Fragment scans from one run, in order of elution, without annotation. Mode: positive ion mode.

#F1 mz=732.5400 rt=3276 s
184.0246 = 999, 392.2945 = 99, 393.2918 = 169, 394.2677 = 101, 591.5927 = 468, 714.6151 = 61

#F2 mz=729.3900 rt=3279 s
184.0187 = 94, 333.3521 = 68, 334.3350 = 161, 335.3390 = 216, 337.3104 = 130, 338.2459 = 124, 339.2664 = 130, 340.2618 = 191, 342.0055 = 231, 343.0033 = 85, 344.0164 = 55, 351.3368 = 310, 352.3662 = 535, 353.3498 = 902, 354.3483 = 137, 355.3379 = 142, 364.2765 = 55, 365.3352 = 74, 390.2768 = 729, 391.2733 = 574, 392.2682 = 480, 393.2847 = 439, 631.7021 = 58, 669.5251 = 340, 670.5347 = 257, 685.5550 = 66, 686.6465 = 49, 710.5911 = 133, 711.7127 = 667, 712.4121 = 999

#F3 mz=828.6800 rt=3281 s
184.0172 = 107, 629.5830 = 117, 666.6979 = 999, 687.5941 = 64, 785.5970 = 54

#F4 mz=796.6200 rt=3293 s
184.0052 = 999, 184.9800 = 44, 655.6037 = 862, 736.5856 = 55, 737.5893 = 937, 753.5629 = 156, 779.4955 = 40

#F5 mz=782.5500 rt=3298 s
184.0004 = 585, 363.2703 = 111, 390.2793 = 62, 391.3191 = 287, 392.2876 = 757, 393.2823 = 85, 420.3144 = 450, 421.3102 = 94, 422.3282 = 49, 599.5151 = 176, 602.6021 = 131, 620.6274 = 51, 627.5685 = 59, 641.6141 = 664, 723.5274 = 999, 764.6268 = 206

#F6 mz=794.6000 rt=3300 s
184.0455 = 999, 406.3773 = 72, 653.5891 = 655, 735.5964 = 246

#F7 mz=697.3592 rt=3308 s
305.3367 = 143, 323.2739 = 999, 339.9790 = 249, 641.5245 = 143, 680.1890 = 992

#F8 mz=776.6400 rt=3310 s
184.0399 = 999, 185.0350 = 254, 186.0269 = 88, 385.2803 = 336, 387.3199 = 65, 390.2800 = 149, 392.3133 = 961, 577.5845 = 43, 591.5965 = 158, 633.6336 = 63, 634.6983 = 93, 635.6658 = 804, 652.6762 = 87, 733.5839 = 62, 758.6085 = 188

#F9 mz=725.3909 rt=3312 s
333.3411 = 250, 339.9969 = 189, 351.3334 = 999, 364.2456 = 48, 708.2732 = 657

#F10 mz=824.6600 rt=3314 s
184.0720 = 999, 397.3646 = 112, 683.5919 = 57, 824.6524 = 110

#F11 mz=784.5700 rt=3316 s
184.0160 = 999, 185.0027 = 61, 364.2766 = 41, 391.3395 = 45, 392.3244 = 243, 393.3081 = 264, 394.3112 = 127, 420.3389 = 111, 421.3444 = 199, 422.3224 = 115, 601.5778 = 47, 604.7119 = 40, 622.6570 = 123, 643.6506 = 352, 724.5677 = 208, 725.5563 = 403, 766.6757 = 195

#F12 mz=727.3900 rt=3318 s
334.3664 = 115, 339.9694 = 121, 340.9887 = 66, 342.1080 = 209, 351.3374 = 973, 352.3710 = 390, 353.4379 = 506, 364.3101 = 261, 365.3318 = 163, 366.2469 = 59, 668.5228 = 292, 671.7275 = 59, 709.6468 = 305, 710.4854 = 999

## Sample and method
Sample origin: Homo sapiens
Mass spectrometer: LTQ Orbitrap Velos
Preparation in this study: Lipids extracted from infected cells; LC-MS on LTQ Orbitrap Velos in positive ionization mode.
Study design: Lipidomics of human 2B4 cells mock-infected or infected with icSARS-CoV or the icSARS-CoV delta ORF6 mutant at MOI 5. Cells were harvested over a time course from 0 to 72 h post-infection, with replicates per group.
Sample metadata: dose: MOI 5; treatment: icSARS-CoV infection; strain: 2B4; material: cells; time: 24 h post-infection; method: lipidomics, positive ionization, LTQ Orbitrap Velos
Dataset: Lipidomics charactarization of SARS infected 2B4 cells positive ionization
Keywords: proteomics
